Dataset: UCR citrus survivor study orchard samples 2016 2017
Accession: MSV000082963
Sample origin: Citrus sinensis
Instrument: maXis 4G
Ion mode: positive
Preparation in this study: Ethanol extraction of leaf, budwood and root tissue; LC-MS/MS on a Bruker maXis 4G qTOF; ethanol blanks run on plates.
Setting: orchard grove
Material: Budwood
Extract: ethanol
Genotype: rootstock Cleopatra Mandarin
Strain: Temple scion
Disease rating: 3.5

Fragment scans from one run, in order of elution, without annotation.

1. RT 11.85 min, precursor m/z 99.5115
99.513 999
97.009 721
89.002 202
88.003 166
94.354 125

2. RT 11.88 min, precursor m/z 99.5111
97.009 999

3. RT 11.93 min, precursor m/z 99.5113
88.003 999
97.009 480
89.000 310

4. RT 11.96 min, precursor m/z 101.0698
101.070 999
98.006 102
89.002 73

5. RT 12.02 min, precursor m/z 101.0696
101.069 999
89.000 71

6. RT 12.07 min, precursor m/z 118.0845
118.085 999
92.026 55
96.950 55
94.946 36

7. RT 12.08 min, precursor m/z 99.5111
97.009 999
88.006 125

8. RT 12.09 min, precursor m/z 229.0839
229.087 999
175.035 218
186.979 128
145.956 118
201.053 118
214.065 114
90.975 97
211.077 97
159.041 93
225.236 86
119.973 83
147.041 83
185.057 83
188.974 83
144.055 80
80.945 76
204.986 76
155.086 73
213.055 69
181.970 62
199.042 62
163.957 48
176.040 41
185.970 38

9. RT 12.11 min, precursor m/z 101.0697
101.070 999
98.005 93
80.002 81
88.995 71
99.004 46

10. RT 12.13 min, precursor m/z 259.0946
229.049 999
217.085 952
159.085 511
255.908 500
217.052 464
253.900 452
227.067 416
134.963 345
240.246 321
203.061 285
243.039 285
90.973 274
215.023 262
213.056 250
216.976 250
234.900 250
220.870 238
241.140 238
177.056 226
203.044 226
228.888 226
145.081 214
226.043 214
232.854 214
235.893 214
202.086 178

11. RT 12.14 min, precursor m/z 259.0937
259.095 999
205.054 153
210.883 142
235.895 131
175.075 113
187.881 113
199.078 109
215.069 94
234.896 91
162.994 87
177.054 87
188.042 87
243.018 87
163.013 80
133.973 76
238.880 76
249.915 76
230.050 73
244.078 73
97.099 69
213.090 69
202.136 65
217.083 65
217.054 58
217.111 58
189.087 54
213.046 54
227.066 51

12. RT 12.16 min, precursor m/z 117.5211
104.939 999

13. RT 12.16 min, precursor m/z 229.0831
229.083 999
175.041 185
187.040 141
159.040 125
214.058 116
161.108 113
163.960 100
137.986 94
147.046 85
147.950 85
160.906 81
213.050 75
159.976 72
187.080 72
188.911 72
205.026 72
119.973 69
145.954 69
172.076 69
187.012 69
165.960 66
184.885 66
201.055 66
211.067 66
186.974 63
167.084 56
186.071 56
183.040 41

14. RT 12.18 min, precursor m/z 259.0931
259.093 999
229.044 270
189.052 213
202.050 135
202.011 131
90.977 123
193.860 123
80.969 120
161.051 120
219.058 120
241.074 112
190.023 109
244.070 109
152.057 105
227.072 105
228.892 101
159.078 97
206.056 97
237.889 97
215.038 94
210.880 90
203.025 86
217.082 79
178.055 75
235.893 75
238.873 75
257.134 75
199.025 67

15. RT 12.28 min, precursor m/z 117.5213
100.939 999
112.954 959
104.936 879
76.926 799

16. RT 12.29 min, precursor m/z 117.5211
76.932 999
94.945 956
104.936 782

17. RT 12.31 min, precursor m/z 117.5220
76.932 999
76.037 466
94.943 466
104.939 466
74.929 400

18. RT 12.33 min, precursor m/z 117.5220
76.931 999
104.941 836
115.960 441

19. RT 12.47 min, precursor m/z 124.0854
124.086 999
80.881 10
112.953 5
107.060 5

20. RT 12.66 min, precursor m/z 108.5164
99.509 999
100.509 610
86.504 356
98.008 186

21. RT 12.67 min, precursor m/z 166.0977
140.014 999
125.085 901
162.005 730
124.064 658
108.054 512
150.052 463
123.090 438
83.054 414
84.054 414

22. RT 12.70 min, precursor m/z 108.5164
93.041 999

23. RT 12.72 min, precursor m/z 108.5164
108.516 999
98.513 552
99.509 500
95.263 473
95.327 315

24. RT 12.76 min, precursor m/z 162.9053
162.905 999
144.970 392
121.076 345
116.063 321
122.082 309
151.983 309
117.973 285
127.976 238
112.058 226
133.976 226
83.050 178
155.979 131

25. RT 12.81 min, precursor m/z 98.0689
97.076 999
98.072 797
97.007 340

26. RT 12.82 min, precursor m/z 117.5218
76.931 999
104.939 477

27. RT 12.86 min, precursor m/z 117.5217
76.933 999
100.034 577
94.920 400

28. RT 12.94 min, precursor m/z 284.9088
261.892 999
279.903 999
262.894 602
263.896 331
116.969 262
220.874 249
238.877 214
254.928 188
251.901 183
244.147 153
280.038 144
177.121 140
228.893 135
224.069 131
245.886 131
230.882 122
80.944 118
217.862 118
118.970 109
117.959 105
283.206 105
240.895 100
245.098 100
129.984 96
210.881 96
212.878 96
255.136 96
148.082 92

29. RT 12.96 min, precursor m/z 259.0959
259.099 999
90.975 339
227.064 335
229.042 234
233.896 179
202.028 170
189.070 160
136.049 147
234.895 147
127.042 137
146.081 128
217.162 128
160.109 115
215.150 115
232.093 110
257.201 110
228.078 105
133.065 101
199.067 101
232.913 101
243.055 101
206.044 96
217.112 96
128.058 92
200.104 92
217.049 92
213.054 82
226.061 69

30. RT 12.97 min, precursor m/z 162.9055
162.905 999
123.087 180
124.073 153
122.093 120
95.079 116
139.088 112
107.082 82
136.983 75
148.069 64

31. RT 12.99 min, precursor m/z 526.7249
190.899 999
80.946 209
192.903 197
523.600 156
184.887 119
191.098 119
148.979 115
383.230 115
242.845 111
455.731 111
478.742 111
434.740 106
162.904 102
486.983 94
189.099 90
401.137 90
325.809 86
151.949 82
194.071 82
212.042 82
442.717 82
524.536 82
376.765 78
488.976 74
226.947 65
363.787 65
404.923 65
465.679 57

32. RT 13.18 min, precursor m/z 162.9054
162.909 999
117.971 367
148.104 306
135.990 258
147.092 211
104.952 183
119.972 149
121.071 122
122.162 75

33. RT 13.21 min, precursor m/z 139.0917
80.947 999
118.967 527

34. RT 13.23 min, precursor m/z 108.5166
97.007 999
106.015 799

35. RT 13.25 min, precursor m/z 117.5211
74.936 999
110.956 773
98.959 548
111.970 548
114.946 516

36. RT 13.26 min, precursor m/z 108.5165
98.012 999
106.014 456

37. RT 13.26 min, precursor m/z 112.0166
106.014 999
97.008 935
98.005 425
107.011 276
88.002 223
109.018 164
89.002 153
110.015 103
100.015 74
101.008 70
112.015 70
102.141 59
84.994 43
99.859 43
102.955 43
78.998 40
89.999 40
93.957 38
107.992 36
92.949 34

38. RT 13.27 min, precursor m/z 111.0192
97.010 999
106.014 751
88.003 388
107.012 174
98.004 131
100.010 81
111.022 81
88.999 77
83.995 63
87.004 61
92.860 45
93.049 41

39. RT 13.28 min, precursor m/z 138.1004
138.101 999
120.063 97
80.946 79
97.073 70
126.965 65
122.085 60
116.971 57
96.053 54
96.075 54

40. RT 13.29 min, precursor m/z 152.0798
152.080 999
109.075 200
82.948 164
95.075 160
95.061 108
109.054 104
83.057 100
111.053 88
121.067 84
139.985 56

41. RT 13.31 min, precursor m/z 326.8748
261.896 999
90.975 664
279.900 495
284.903 412
158.967 296
262.890 213
245.874 199
243.883 184
314.223 184
305.186 175
235.890 170
263.033 170
325.160 170
325.207 170
263.892 165
251.902 145
254.905 145
210.875 141
261.833 136
285.911 136
115.957 131
286.920 126
183.074 121
192.874 121
281.904 121
305.865 116
282.894 107
244.927 102

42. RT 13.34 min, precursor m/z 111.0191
106.014 999
97.010 815
88.003 631
111.020 375
109.019 344
107.010 155
98.005 143
96.005 96
88.102 91
98.994 74
83.998 67
93.069 62
100.007 60
101.009 57
100.071 45
83.058 43
101.053 38

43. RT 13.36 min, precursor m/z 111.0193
97.007 999
106.014 778
107.011 293
88.004 274
109.018 246
111.020 186
98.006 123
78.999 76
100.014 70
89.001 51
101.925 49
83.997 47

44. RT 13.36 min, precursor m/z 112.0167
97.009 999
106.013 771
88.004 557
107.013 395
98.006 299
110.013 278
89.000 203
100.013 182
109.015 121
99.005 80
90.001 78
78.998 73
101.011 71
85.035 57
105.977 50
100.879 46
106.060 36

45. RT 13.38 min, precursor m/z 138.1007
138.100 999
118.965 141
109.078 129
95.072 116
98.094 91
82.063 75

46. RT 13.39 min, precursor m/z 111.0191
97.009 999
106.013 387
88.003 349
109.019 183
100.012 124
111.018 67
102.038 44
99.853 40
98.965 38

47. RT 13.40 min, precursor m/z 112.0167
97.008 999
106.013 757
88.003 501
98.007 416
107.010 303
109.017 263
88.999 70
100.008 68
88.124 65
112.017 61
79.997 59
93.002 52
108.010 52
110.014 52
86.059 50
100.987 50
79.000 48
101.010 48
98.993 46
102.955 39

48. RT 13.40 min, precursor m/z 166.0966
166.099 999
124.083 545
148.084 109
150.062 102
125.037 85
84.054 82
123.093 75
125.113 68
83.059 65
125.074 48

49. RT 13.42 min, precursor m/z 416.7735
80.947 999
397.264 245
247.879 207
82.946 192
167.038 173
282.811 173
190.921 144
233.153 130
372.924 130
190.900 125
369.787 125
170.969 120
195.100 115
371.803 115
332.959 110
389.089 110
223.127 101
414.327 96
208.918 91
352.812 91
300.206 82
184.872 77
284.815 77
342.978 77
236.089 67
142.067 62
248.853 62
414.983 53

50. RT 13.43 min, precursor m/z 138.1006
138.101 999
116.973 107
118.026 98
98.069 92
115.967 86
95.061 82
121.075 67

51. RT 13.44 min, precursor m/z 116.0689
116.070 999
74.936 81
92.947 32
110.954 26
